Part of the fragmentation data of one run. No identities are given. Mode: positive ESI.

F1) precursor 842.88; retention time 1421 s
strong (>30%): 492.260 556.347 557.374 560.216 585.345 782.442 783.523 798.543 799.506 801.544
medium (5-30%): 378.309 381.284 405.489 463.295 485.319 491.278 508.421 509.267 512.178 513.285 514.395 538.242 539.217 540.369 558.433 561.244 584.195 586.443 588.269 696.670 697.733 781.727 784.479 785.649 797.615 800.489

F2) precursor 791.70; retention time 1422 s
strong (>30%): 506.345 649.542 731.606 747.480
medium (5-30%): 441.326 443.374 507.472 508.473 650.514 731.000 732.549 748.529 749.527
weak (<5%): 329.245 442.331 463.434 465.341 534.396 607.496 666.582 667.664

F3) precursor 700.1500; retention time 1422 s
strong (>30%): 574.521 575.496 641.383
medium (5-30%): 517.570 552.531 553.488 573.750 576.461 639.422 640.519

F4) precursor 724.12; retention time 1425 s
strong (>30%): 599.541 600.609
medium (5-30%): 542.660 560.571 577.625 598.476 704.620
weak (<5%): 578.670

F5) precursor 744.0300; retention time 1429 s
strong (>30%): 683.472 684.430
medium (5-30%): 465.151 559.336 560.442 619.501 685.500
weak (<5%): 463.324 645.534 660.098 674.863 701.492 724.791

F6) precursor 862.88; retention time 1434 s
strong (>30%): 802.557 803.548 804.537
medium (5-30%): 677.724 678.612 679.568 725.643 774.482 775.511 793.427 794.509 801.669 805.652
weak (<5%): 680.613 785.596 788.570

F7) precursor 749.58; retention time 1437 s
strong (>30%): 625.548 705.441
medium (5-30%): 463.428 464.436 465.459 466.333 494.244 603.598 624.579 626.723 650.516 689.730 706.729
weak (<5%): 427.379 493.227 675.248 689.065 707.673

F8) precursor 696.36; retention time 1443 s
strong (>30%): 571.486
medium (5-30%): 549.631 572.659 573.662
weak (<5%): 551.774

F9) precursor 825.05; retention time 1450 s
strong (>30%): 756.576 757.550 765.505 766.447
medium (5-30%): 641.438 755.846 763.650 764.717
weak (<5%): 544.340 568.267 642.508 781.573

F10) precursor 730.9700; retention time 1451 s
strong (>30%): 670.445
medium (5-30%): 546.523 669.567 671.474
weak (<5%): 524.628 547.546

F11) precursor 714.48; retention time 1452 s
strong (>30%): 589.378 655.373
medium (5-30%): 435.253 436.374 466.344 477.249 485.457 505.072 520.380 531.443 532.633 551.640 553.829 567.513 569.024 577.636 588.680 590.368 597.729 601.641 634.947 637.327 644.932 647.752 648.947 654.035 656.238 667.932 670.591 671.432
weak (<5%): 391.980 490.086 546.801 629.374 641.107 641.717

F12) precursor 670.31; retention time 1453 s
strong (>30%): 545.446 546.584
medium (5-30%): 375.359 487.569 523.650 544.710 611.247 613.275 638.775 639.836 640.786 652.807
weak (<5%): 543.010 547.452 558.206 585.961 596.046 601.314 602.748 615.424 627.532

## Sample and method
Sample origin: Mus musculus
MS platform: LTQ FT
Study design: Mouse embryo tissue sections at embryonic day 12.5 or 15.5 were analysed by nanoDESI mass spectrometry with data-dependent MS/MS. Different embryonic regions (spinal cord, motor pool, limb, abdomen, trunk) and solvents were sampled, covering phospholipids and small metabolites.
Time: embryonic day 12.5
Material: trunk tissue section
Title: mouse embryo tissue section nanoDESI data dependent collection
Accession: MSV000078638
